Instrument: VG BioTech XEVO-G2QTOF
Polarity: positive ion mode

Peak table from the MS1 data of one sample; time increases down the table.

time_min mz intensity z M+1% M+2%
1.18 146.080 3.8e2 - - -
1.18 162.075 2.5e2 - - -
1.18 344.094 1.5e2 - - -
1.19 72.080 3.9e2 - - -
1.19 263.051 1.5e2 - - -
1.19 138.057 1.2e2 - - -
1.19 189.040 4.2e2 - - -
1.19 174.075 3.5e2 - - -
1.19 381.089 1.7e2 - - -
1.19 142.080 1.4e2 - - -
1.19 97.028 1.3e2 - - -
1.19 261.041 1.3e2 - - -
1.22 124.039 3.2e2 - - -
1.22 256.084 2.8e2 - - -
1.22 186.956 1.7e2 - - -
1.22 201.955 1.4e2 - - -
1.22 189.095 1.4e2 - - -
1.22 262.094 1.2e2 - - -
1.23 98.984 2.5e2 - - -
1.23 142.086 2.5e2 - - -
1.23 210.928 1.3e2 - - -
1.23 275.994 1.4e2 - - -
1.23 148.056 1.2e2 - - -
1.23 215.139 5.4e2 - - -
1.24 381.079 4.9e2 - - -
1.24 223.064 1.2e2 - - -
1.24 202.949 1.8e2 - - -
1.24 135.945 1.8e2 - - -
1.24 174.112 1.5e2 - - -
1.24 128.950 3.6e2 - - -
1.24 148.060 1.8e2 - - -
1.24 163.939 1.4e2 - - -
1.25 186.958 2.7e2 - - -
1.25 84.046 1.5e2 - - -
1.25 337.087 1.9e2 - - -
1.26 129.016 4.0e2 - - -
1.26 189.096 1.8e2 - - -
1.26 215.141 3.2e2 - - -
1.26 115.040 3.1e2 - - -
1.26 246.101 1.7e2 - - -
1.26 344.090 1.4e2 - - -
1.26 405.005 1.3e2 - - -
1.26 189.039 4.0e2 - - -
1.26 127.038 2.9e2 - - -
1.26 130.085 1.4e2 - - -
1.26 210.923 1.3e2 - - -
1.27 382.083 1.4e2 - - -
1.27 172.057 1.9e2 - - -
1.27 186.955 1.8e2 - - -
1.28 215.137 1.2e2 - - -
1.28 166.086 2.8e2 - - -
1.28 141.018 2.1e2 - - -
1.28 352.046 1.7e2 - - -
1.28 645.181 1.3e2 - - -
1.29 381.082 2.8e2 - - -
1.29 153.074 2.5e2 - - -
1.29 645.163 2.4e2 - - -
1.29 660.113 1.6e2 - - -
1.29 204.123 1.3e2 - - -
1.29 70.065 3.9e2 - - -
1.29 160.096 1.7e2 - - -
1.29 353.049 1.3e2 - - -
1.29 220.118 3.2e2 - - -
1.29 172.062 2.9e2 - - -
1.29 291.949 1.6e2 - - -
1.30 335.074 5.9e2 - - -
1.30 85.027 1.2e2 - - -
1.31 102.053 1.6e2 - - -
1.32 275.993 2.1e2 - - -
1.32 350.029 1.5e2 - - -
1.32 174.111 1.8e2 - - -
1.32 344.096 1.5e2 - - -
1.33 150.057 3.8e2 - - -
1.33 241.073 2.5e2 - - -
1.33 333.022 1.8e2 - - -
1.33 226.072 5.2e2 - - -
1.33 343.114 4.9e2 - - -
1.33 100.039 4.6e2 - - -
1.33 300.048 3.8e2 - - -
1.33 315.003 1.8e2 - - -
1.33 138.055 1.4e2 - - -
1.34 277.034 3.1e2 - - -
1.34 145.049 2.5e2 - - -
1.34 344.136 2.1e2 - - -
1.34 576.086 1.8e2 - - -
1.34 117.053 2.2e2 - - -
1.34 196.061 1.3e2 - - -
1.35 442.155 4.9e2 - - -
1.35 344.127 3.3e2 - - -
1.35 162.072 2.1e2 - - -
1.35 345.139 1.4e2 - - -
1.35 127.042 1.2e2 - - -
1.35 345.128 3.2e2 - - -
1.35 495.076 1.9e2 - - -
1.35 184.987 1.3e2 - - -
1.38 146.077 1.8e2 - - -
1.38 172.977 1.8e2 - - -
1.38 182.080 1.6e2 - - -
1.39 229.158 4.4e2 - - -
1.39 102.053 2.0e2 - - -
1.39 148.060 2.0e2 - - -
1.39 465.203 1.6e2 - - -
1.39 115.043 1.5e2 - - -
1.39 182.984 1.3e2 - - -
1.39 116.071 2.5e2 - - -
1.39 362.147 1.8e2 - - -
1.39 241.153 1.4e2 - - -
1.40 157.012 3.8e2 - - -
1.40 127.038 2.3e2 - - -
1.40 307.085 1.8e2 - - -
1.40 211.061 1.8e2 - - -
1.40 128.949 2.9e2 - - -
1.40 135.944 1.9e2 - - -
1.40 352.043 1.4e2 - - -
1.40 229.154 5.8e2 - - -
1.40 381.081 2.7e2 - - -
1.40 174.113 1.8e2 - - -
1.40 154.089 1.7e2 - - -
1.40 147.028 1.5e2 - - -
1.41 198.148 2.8e2 - - -
1.41 130.052 2.0e2 - - -
1.41 201.952 1.5e2 - - -
1.41 305.967 1.2e2 - - -
1.42 347.145 3.0e2 - - -
1.42 137.060 2.2e2 - - -
1.42 162.074 2.9e2 - - -
1.42 148.056 1.7e2 - - -
1.42 426.010 1.6e2 - - -
1.43 382.019 1.4e2 - - -
1.43 170.083 1.3e2 - - -
1.43 381.084 2.6e2 - - -
1.43 189.037 1.7e2 - - -
1.43 305.067 1.5e2 - - -
1.44 101.060 2.8e2 - - -
1.44 102.056 2.0e2 - - -
1.44 344.094 1.8e2 - - -
1.44 233.983 3.7e2 - - -
1.44 162.077 3.1e2 - - -
1.44 265.115 1.9e2 - - -
1.44 382.013 1.9e2 - - -
1.45 317.014 2.2e2 - - -
1.45 111.007 1.6e2 - - -
1.45 113.962 1.8e2 - - -
1.46 347.139 2.4e2 - - -
1.46 186.958 2.2e2 - - -
1.46 244.081 1.3e2 - - -
1.46 157.013 4.6e2 - - -
1.46 337.090 2.3e2 - - -
1.46 247.101 2.2e2 - - -
1.46 347.151 2.0e2 - - -
1.46 128.948 1.9e2 - - -
1.46 352.046 1.5e2 - - -
1.46 300.143 1.2e2 - - -
1.47 201.957 2.8e2 - - -
1.47 382.173 2.3e2 - - -
1.47 381.076 2.2e2 - - -
1.47 302.055 3.4e2 - - -
1.47 130.048 2.4e2 - - -
1.47 277.027 1.5e2 - - -
1.47 202.950 1.4e2 - - -
1.48 189.040 1.8e2 - - -
1.48 302.069 4.2e2 - - -
1.48 162.075 3.0e2 - - -
1.48 151.034 1.8e2 - - -
1.48 393.986 1.8e2 - - -
1.48 317.022 1.6e2 - - -
1.48 230.993 1.3e2 - - -
1.49 142.085 2.4e2 - - -
1.49 241.154 2.2e2 - - -
1.49 307.084 1.2e2 - - -
1.49 139.002 5.2e2 - - -
1.50 437.980 1.3e2 - - -
1.50 282.120 2.3e2 - - -
1.50 147.028 2.2e2 - - -
1.50 111.011 1.9e2 - - -
1.50 176.129 1.8e2 - - -
1.51 291.952 3.9e2 - - -
1.51 186.955 2.8e2 - - -
1.51 202.952 2.4e2 - - -
1.51 337.090 2.0e2 - - -
1.51 170.085 1.9e2 - - -
1.51 175.025 1.6e2 - - -
1.51 292.952 1.2e2 - - -
1.51 139.005 6.0e2 - - -
1.51 201.951 1.9e2 - - -
1.51 263.953 1.3e2 - - -
1.51 117.056 1.3e2 - - -
1.51 154.046 1.2e2 - - -
1.52 189.099 1.8e2 - - -
1.52 143.122 1.7e2 - - -
1.52 282.122 2.4e2 - - -
1.52 147.031 1.6e2 - - -
1.52 111.007 2.1e2 - - -
1.52 113.963 2.0e2 - - -
1.52 176.125 1.6e2 - - -
1.53 264.111 4.3e2 - - -
1.53 241.159 1.9e2 - - -
1.53 335.074 1.5e2 - - -
1.53 161.965 1.2e2 - - -
1.55 201.956 3.0e2 - - -
